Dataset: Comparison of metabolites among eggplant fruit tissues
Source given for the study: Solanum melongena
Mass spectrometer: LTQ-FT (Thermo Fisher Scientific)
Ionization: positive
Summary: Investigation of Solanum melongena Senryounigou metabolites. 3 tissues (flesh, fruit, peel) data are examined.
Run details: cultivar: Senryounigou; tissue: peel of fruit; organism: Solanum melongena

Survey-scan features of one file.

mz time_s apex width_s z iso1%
117.589 3282 6.8e2 20 - -
613.467 3282 6.5e2 20 - -
378.006 3282 3.6e2 17 - -
378.040 3284 1.7e3 31 - -
872.605 3284 1.6e3 144 - -
714.531 3284 1.2e3 23 1 55
1134.711 3284 1.0e3 60 - -
1121.730 3284 8.8e2 66 - -
559.353 3284 8.7e2 60 - -
1118.577 3284 8.3e2 23 - -
566.361 3284 7.4e2 31 - -
607.265 3284 7.3e2 34 - -
609.243 3284 6.7e2 25 - -
380.026 3284 5.3e2 23 - -
806.578 3287 3.4e3 37 1 45
1132.833 3287 1.9e3 66 - -
1133.793 3287 1.8e3 71 - -
709.480 3287 1.5e3 132 - -
1118.652 3287 9.7e2 37 - -
886.532 3287 7.9e2 34 - -
382.029 3287 7.8e2 48 - -
806.537 3287 7.8e2 14 - -
885.585 3287 7.8e2 34 - -
872.653 3287 7.0e2 31 - -
897.602 3287 6.3e2 43 - -
1147.759 3290 9.7e2 37 - -
722.484 3290 9.3e2 26 - -
792.501 3290 9.1e2 28 - -
1133.584 3290 8.1e2 25 - -
885.613 3290 7.2e2 37 - -
357.268 3290 5.6e2 23 - -
721.446 3290 5.3e2 31 - -
794.569 3293 1.4e3 37 - -
792.478 3293 1.0e3 46 - -
613.445 3293 7.6e2 23 - -
792.590 3293 6.6e2 34 - -
775.563 3293 6.6e2 23 - -
885.476 3293 5.1e2 14 - -
306.742 3293 5.1e2 20 - -
235.187 3293 4.4e2 17 - -
613.508 3296 1.3e3 31 1 38
792.521 3296 1.1e3 37 - -
1132.876 3296 1.0e3 45 1 61
1118.598 3296 7.9e2 82 - -
561.838 3296 6.7e2 174 - -
613.521 3296 5.4e2 23 - -
1119.871 3296 4.0e2 17 - -
654.510 3298 1.3e3 29 - -
699.596 3298 9.6e2 20 - -
609.229 3298 4.5e2 57 - -
715.487 3301 8.9e2 40 - -
793.549 3301 6.4e2 20 - -
117.589 3301 5.5e2 37 - -
613.471 3304 8.5e2 17 - -
376.047 3304 7.2e2 14 - -
885.496 3304 6.1e2 130 - -
613.432 3304 6.0e2 26 - -
775.580 3304 5.2e2 23 - -
871.599 3307 1.9e3 101 - -
792.536 3307 7.8e2 17 - -
793.590 3307 6.3e2 37 - -
1135.715 3307 4.7e2 35 - -
1134.643 3307 3.8e2 29 - -
378.040 3310 1.3e3 12 - -
583.415 3310 1.1e3 26 - -
775.495 3310 7.2e2 40 - -
873.532 3313 4.2e2 52 - -
380.022 3316 9.5e2 26 - -
1120.696 3316 7.9e2 49 - -
1123.433 3316 7.6e2 90 - -
1133.569 3316 6.1e2 63 - -
1103.760 3316 4.7e2 20 - -
236.179 3316 4.0e2 49 - -
378.016 3319 1.6e3 46 - -
378.049 3319 6.1e2 26 - -
117.589 3321 6.5e2 70 - -
1126.715 3321 5.6e2 29 - -
435.791 3321 5.3e2 23 - -
1109.660 3321 5.3e2 20 - -
1119.697 3324 2.0e3 35 - -
1133.615 3324 8.3e2 95 - -
188.017 3324 5.8e2 55 - -
569.817 3324 5.0e2 58 - -
1118.551 3324 4.7e2 29 - -
810.872 3327 6.7e2 23 - -
570.826 3327 6.7e2 49 - -
1125.602 3327 5.8e2 35 - -
380.027 3327 5.4e2 43 - -
235.169 3327 4.6e2 23 - -
1124.742 3330 2.3e3 81 - -
738.507 3330 1.2e3 70 - -
1083.687 3330 7.5e2 17 - -
885.594 3330 5.4e2 29 - -
561.771 3330 5.2e2 20 - -
376.055 3330 5.0e2 46 - -
376.009 3330 4.9e2 35 - -
379.031 3330 4.8e2 32 - -
885.446 3330 4.1e2 20 - -
1123.758 3333 3.4e3 99 1 56
1125.560 3333 9.2e2 55 - -
1124.826 3333 8.9e2 81 - -
1124.365 3333 5.5e2 38 2 101
1123.783 3336 1.4e3 55 1 78
873.557 3336 5.3e2 73 - -
189.015 3336 4.7e2 15 - -
470.357 3339 6.4e2 20 - -
609.229 3339 5.8e2 35 - -
435.781 3339 5.6e2 67 - -
1132.583 3339 4.9e2 26 - -
561.799 3342 5.5e2 35 - -
561.830 3342 5.3e2 78 - -
885.475 3345 3.6e2 35 - -
716.523 3348 1.1e3 84 - -
610.259 3348 7.3e2 58 - -
885.585 3348 7.1e2 52 - -
570.307 3348 5.1e2 52 - -
1102.836 3348 4.5e2 35 - -
1123.363 3348 4.4e2 41 2 145
378.006 3348 4.2e2 17 - -
561.777 3348 3.6e2 38 - -
1102.714 3350 3.2e3 76 - -
1126.686 3350 1.6e3 90 - -
386.327 3350 1.2e3 20 - -
885.529 3350 6.9e2 23 - -
1104.725 3350 4.8e2 17 - -
1139.698 3353 2.1e3 61 - -
740.523 3353 6.6e2 67 - -
1102.609 3353 5.7e2 29 - -
607.265 3356 5.3e2 29 - -
872.653 3356 4.8e2 44 - -
1140.786 3356 4.3e2 12 - -
1123.554 3359 2.6e3 298 - -
726.507 3359 1.4e3 89 1 67
561.789 3359 5.8e2 52 - -
885.610 3359 5.5e2 49 - -
873.609 3359 5.1e2 96 - -
610.296 3365 4.8e2 32 - -
1124.557 3368 1.9e3 259 - -
562.321 3368 1.1e3 93 - -
1101.636 3368 8.8e2 26 1 73
1083.689 3368 6.6e2 41 - -
376.059 3368 3.7e2 26 - -
872.554 3371 1.2e3 78 - -
962.679 3371 7.6e2 23 - -
436.277 3371 7.3e2 18 - -
561.843 3371 6.6e2 78 - -
1125.588 3371 5.7e2 23 - -
188.017 3371 5.1e2 41 - -
379.031 3371 3.6e2 32 - -
702.507 3374 1.8e3 73 - -
436.289 3374 5.0e2 18 - -
1124.512 3377 1.9e3 104 - -
376.053 3377 4.8e2 35 - -
1147.754 3377 3.9e2 23 - -
1125.712 3380 1.9e3 43 - -
378.016 3380 1.4e3 47 - -
1082.614 3380 7.0e2 76 - -
609.228 3380 5.3e2 17 - -
1124.409 3380 5.2e2 47 - -
1119.631 3380 5.1e2 44 - -
1124.869 3380 4.3e2 23 - -
1103.719 3385 1.1e3 29 - -
569.447 3385 5.1e2 14 - -
873.633 3385 5.1e2 29 - -
559.843 3388 5.0e2 23 - -
1123.901 3388 4.3e2 52 - -
585.430 3391 2.1e3 17 - -
567.420 3391 2.0e3 32 1 42
640.437 3391 8.7e2 20 - -
641.440 3394 1.1e3 17 - -
1101.605 3394 8.3e2 20 - -
552.408 3394 7.8e2 12 - -
715.575 3394 7.8e2 20 - -
568.442 3394 7.2e2 23 - -
568.408 3394 6.3e2 20 - -
714.518 3397 2.3e3 20 - -
1132.790 3400 3.3e3 20 - -
1140.700 3400 3.2e3 58 1 44
570.828 3400 2.7e3 8 - -
714.503 3400 2.6e3 14 - -
1133.835 3400 1.9e3 14 - -
685.481 3400 1.5e3 17 - -
1133.875 3400 7.0e2 58 - -
568.451 3400 6.0e2 17 - -
569.817 3400 5.6e2 17 - -
380.011 3400 4.5e2 31 - -
745.503 3403 3.2e3 11 - -
561.789 3403 5.0e2 20 - -
715.590 3405 6.4e2 20 - -
